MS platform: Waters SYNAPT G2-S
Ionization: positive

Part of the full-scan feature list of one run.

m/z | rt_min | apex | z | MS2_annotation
235.169 | 2.68 | 1.7e4 | - |
451.193 | 2.68 | 1.5e4 | 1 |
383.131 | 2.68 | 1.4e4 | 1 |
328.213 | 2.68 | 1.2e4 | 1 |
297.145 | 2.68 | 1.0e4 | - |
199.021 | 2.68 | 9.8e3 | - |
330.227 | 2.68 | 9.3e3 | - |
177.055 | 2.68 | 7.4e3 | - |
198.053 | 2.68 | 7.1e3 | - |
365.121 | 2.68 | 5.8e3 | - |
176.071 | 2.68 | 5.1e3 | - |
429.211 | 2.68 | 5.0e3 | - |
423.163 | 2.68 | 4.9e3 | 1 |
177.128 | 2.68 | 4.7e3 | - |
207.100 | 2.68 | 3.9e3 | - |
229.141 | 2.68 | 3.8e3 | 1 |
357.115 | 2.68 | 3.2e3 | - |
149.097 | 2.68 | 2.8e3 | - |
453.209 | 2.68 | 2.8e3 | - |
371.131 | 2.68 | 2.7e3 | - |
201.957 | 2.68 | 1.4e3 | - |
316.153 | 2.77 | 7.9e3 | - |
109.065 | 2.77 | 6.1e3 | - |
279.093 | 2.77 | 2.1e3 | - |
121.029 | 2.82 | 1.4e5 | - |
344.206 | 2.82 | 5.8e4 | - |
153.055 | 2.82 | 4.6e3 | - |
179.987 | 2.82 | 3.5e3 | - |
257.149 | 2.91 | 5.9e4 | - | C12H21N2O4+
279.131 | 2.91 | 5.4e4 | - |
130.050 | 2.91 | 8.6e3 | - |
137.060 | 2.91 | 6.5e3 | - |
359.130 | 2.91 | 4.0e3 | - |
316.211 | 2.91 | 3.9e3 | - |
427.193 | 2.91 | 3.2e3 | - |
221.078 | 2.91 | 2.8e3 | - |
111.080 | 2.91 | 1.7e3 | - |
307.116 | 2.91 | 1.4e3 | - |
203.081 | 2.91 | 1.0e3 | - |
271.078 | 2.96 | 2.2e4 | - |
399.124 | 2.96 | 1.2e4 | 1 |
223.094 | 2.96 | 5.3e3 | - |
273.049 | 2.96 | 2.5e3 | - |
295.152 | 2.96 | 1.4e3 | - |
413.265 | 2.96 | 1.3e3 | - |
451.191 | 3.02 | 9.3e3 | 1 |
225.109 | 3.02 | 8.3e3 | - |
217.158 | 3.02 | 7.4e3 | - |
235.168 | 3.02 | 4.7e3 | - |
427.156 | 3.02 | 3.3e3 | - |
483.144 | 3.02 | 1.9e3 | - |
299.164 | 3.02 | 1.5e3 | - |
123.080 | 3.02 | 1.2e3 | - |
115.965 | 3.02 | 1.2e3 | - |
199.147 | 3.02 | 1.2e3 | - |
381.113 | 3.02 | 1.1e3 | - |
291.131 | 3.10 | 6.0e3 | - |
209.116 | 3.10 | 3.2e3 | - |
407.130 | 3.10 | 1.9e3 | - |
371.167 | 3.10 | 1.8e3 | - |
263.086 | 3.10 | 1.2e3 | - |
126.971 | 3.10 | 9.7e2 | - |
267.099 | 3.24 | 2.5e3 | - |
311.054 | 3.30 | 3.9e3 | - |
287.121 | 3.30 | 3.5e3 | - |
453.170 | 3.30 | 2.2e3 | - |
253.082 | 3.30 | 2.0e3 | - |
245.058 | 3.30 | 1.7e3 | - |
427.121 | 3.30 | 1.1e3 | - |
229.121 | 3.38 | 4.5e3 | - |
383.098 | 3.38 | 3.9e3 | 1 |
165.077 | 3.38 | 3.4e3 | - |
225.129 | 3.38 | 2.3e3 | - |
449.137 | 3.38 | 2.0e3 | - |
195.895 | 3.38 | 1.6e3 | - |
115.955 | 3.38 | 1.2e3 | - |
190.917 | 3.38 | 1.2e3 | - |
369.119 | 3.44 | 9.4e3 | 1 |
451.153 | 3.44 | 3.4e3 | - |
181.070 | 3.44 | 2.9e3 | - |
332.214 | 3.44 | 2.9e3 | - |
203.053 | 3.44 | 2.7e3 | - |
135.069 | 3.44 | 2.2e3 | - |
239.105 | 3.44 | 1.6e3 | - |
139.976 | 3.44 | 1.6e3 | - |
455.184 | 3.44 | 1.2e3 | - |
288.100 | 3.44 | 1.0e3 | - |
371.135 | 3.50 | 5.8e3 | - |
311.148 | 3.63 | 3.2e3 | - |
209.153 | 3.63 | 2.4e3 | - |
191.143 | 3.63 | 1.9e3 | - |
144.102 | 3.63 | 1.6e3 | - |
133.102 | 3.63 | 1.5e3 | - |
341.157 | 3.63 | 1.1e3 | - |
383.130 | 3.71 | 5.9e4 | 1 |
130.065 | 3.71 | 2.1e4 | - |
247.107 | 3.71 | 8.5e3 | - |
207.100 | 3.71 | 5.7e3 | - |
363.142 | 3.71 | 3.7e3 | - |
387.163 | 3.71 | 2.6e3 | - |
